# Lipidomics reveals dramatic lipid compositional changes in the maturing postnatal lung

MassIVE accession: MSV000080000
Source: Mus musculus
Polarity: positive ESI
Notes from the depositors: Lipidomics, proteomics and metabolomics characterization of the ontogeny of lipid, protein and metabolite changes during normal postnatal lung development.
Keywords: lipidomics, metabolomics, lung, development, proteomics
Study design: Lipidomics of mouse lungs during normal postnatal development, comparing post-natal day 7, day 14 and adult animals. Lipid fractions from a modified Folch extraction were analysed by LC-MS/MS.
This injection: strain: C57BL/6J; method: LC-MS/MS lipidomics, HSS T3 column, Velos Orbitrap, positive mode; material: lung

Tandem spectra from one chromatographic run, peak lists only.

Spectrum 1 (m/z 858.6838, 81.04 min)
183.9771,100 / 195.0248,2 / 196.1588,7 / 504.3830,3 / 546.5694,4 / 559.5049,3 / 601.5206,4 / 602.5630,10 / 603.3646,3 / 610.4644,3 / 676.5267,2 / 689.8383,5 / 717.7659,22 / 718.5347,3 / 746.9658,3 / 798.8136,6 / 799.6686,23 / 800.8545,9 / 816.9574,2 / 823.2975,3 / 840.7146,15 / 841.8160,8

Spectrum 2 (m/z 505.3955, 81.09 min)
123.1602,11 / 176.0459,6 / 281.0671,7 / 283.1325,8 / 364.3466,7 / 395.3054,7 / 411.3104,7 / 413.3770,6 / 417.2235,13 / 429.3341,7 / 431.4979,9 / 445.3772,20 / 446.4771,8 / 447.3637,13 / 469.4728,18 / 470.3381,10 / 471.2303,6 / 486.8390,13 / 487.5443,100 / 488.4429,50 / 489.2460,11 / 505.3950,49

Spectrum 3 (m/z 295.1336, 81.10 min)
123.1660,12 / 139.0450,5 / 165.0999,7 / 175.1572,5 / 179.1898,13 / 183.1461,7 / 193.1021,5 / 206.9887,10 / 221.1246,8 / 222.1528,10 / 223.1323,16 / 235.1577,29 / 236.2065,7 / 237.0288,78 / 238.1886,28 / 239.1333,8 / 251.1998,7 / 252.2839,12 / 253.1367,12 / 259.2504,7 / 277.1093,100 / 278.1166,32

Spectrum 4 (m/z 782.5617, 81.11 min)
184.0008,77 / 364.3019,2 / 393.3188,2 / 394.2714,2 / 509.5823,3 / 523.5032,3 / 537.5829,3 / 588.1880,1 / 599.5156,16 / 600.6550,2 / 641.6685,11 / 723.5107,100 / 724.5752,32 / 764.1558,3 / 764.8092,3 / 765.6158,2

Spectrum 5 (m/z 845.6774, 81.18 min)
183.9812,100 / 184.9980,15 / 186.0271,2 / 547.3978,2 / 548.5433,2 / 600.6111,1 / 660.6610,2 / 704.6031,3 / 768.7688,1 / 785.4889,2 / 786.6699,2 / 787.7065,3 / 827.7289,19 / 828.6804,8

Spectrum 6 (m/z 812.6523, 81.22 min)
183.9796,100 / 184.9794,16 / 207.9737,1 / 467.4624,2 / 511.4844,2 / 553.3949,2 / 617.9095,2 / 627.6009,6 / 629.5413,4 / 650.2800,2 / 671.6300,14 / 672.6327,4 / 728.4542,6 / 752.7007,4 / 753.6331,20 / 754.6379,13 / 755.5365,1 / 769.5454,5 / 777.3503,2 / 794.6324,26 / 795.5394,5 / 796.5166,1

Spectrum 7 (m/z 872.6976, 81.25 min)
183.9638,73 / 185.0026,8 / 185.9672,3 / 210.0994,3 / 549.5223,3 / 551.4756,25 / 573.5131,16 / 575.4577,56 / 576.5786,3 / 577.5654,15 / 599.4946,60 / 600.3298,3 / 601.4313,10 / 687.5902,4 / 689.6676,4 / 731.7490,5 / 812.5305,4 / 814.7283,3 / 829.6385,3 / 837.8326,8 / 854.6012,8 / 855.7411,100

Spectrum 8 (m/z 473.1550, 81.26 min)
103.0747,9 / 104.0787,2 / 116.9673,21 / 123.1163,1 / 133.9196,1 / 134.9772,3 / 139.8977,1 / 167.1528,3 / 169.1174,1 / 191.0086,1 / 195.0347,100 / 209.0765,2 / 237.0814,33 / 267.1187,2 / 281.1372,1 / 305.0923,5 / 332.3315,2 / 361.1539,15 / 363.1180,1 / 369.3925,1 / 417.2165,20

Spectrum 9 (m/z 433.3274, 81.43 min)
98.9837,100 / 123.1161,2 / 149.0224,19 / 166.0598,1 / 208.9516,4 / 210.9488,4

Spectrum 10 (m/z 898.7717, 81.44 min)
95.0851,2 / 109.1006,2 / 121.1005,1 / 123.1162,2 / 124.9990,2 / 135.1157,1 / 184.0722,100 / 185.0758,11 / 186.0763,4 / 203.1777,1 / 263.2347,2 / 265.2510,1 / 313.2721,2 / 551.4987,2 / 575.4991,2 / 577.5153,4 / 599.4988,8 / 601.5147,13 / 625.5137,6

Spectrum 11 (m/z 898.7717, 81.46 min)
183.9627,4 / 287.2595,2 / 551.5292,11 / 552.5491,5 / 553.5965,5 / 575.5642,7 / 577.5464,28 / 599.4801,29 / 600.4908,3 / 601.5166,39 / 603.5210,7 / 625.5249,22 / 627.6146,2 / 813.3566,3 / 838.8584,3 / 839.6093,3 / 840.6676,4 / 863.7108,5 / 881.6880,100 / 882.3330,2 / 882.9779,3 / 898.7843,6

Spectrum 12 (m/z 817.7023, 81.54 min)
184.0009,100 / 184.9935,15 / 186.0136,4 / 520.4478,1 / 632.7150,1 / 676.6963,3 / 677.6179,3 / 757.5156,2 / 758.5919,2 / 759.5895,2 / 760.6584,1 / 774.6797,3 / 775.6396,3 / 799.0597,2 / 799.8344,24 / 800.7667,4 / 817.7135,5
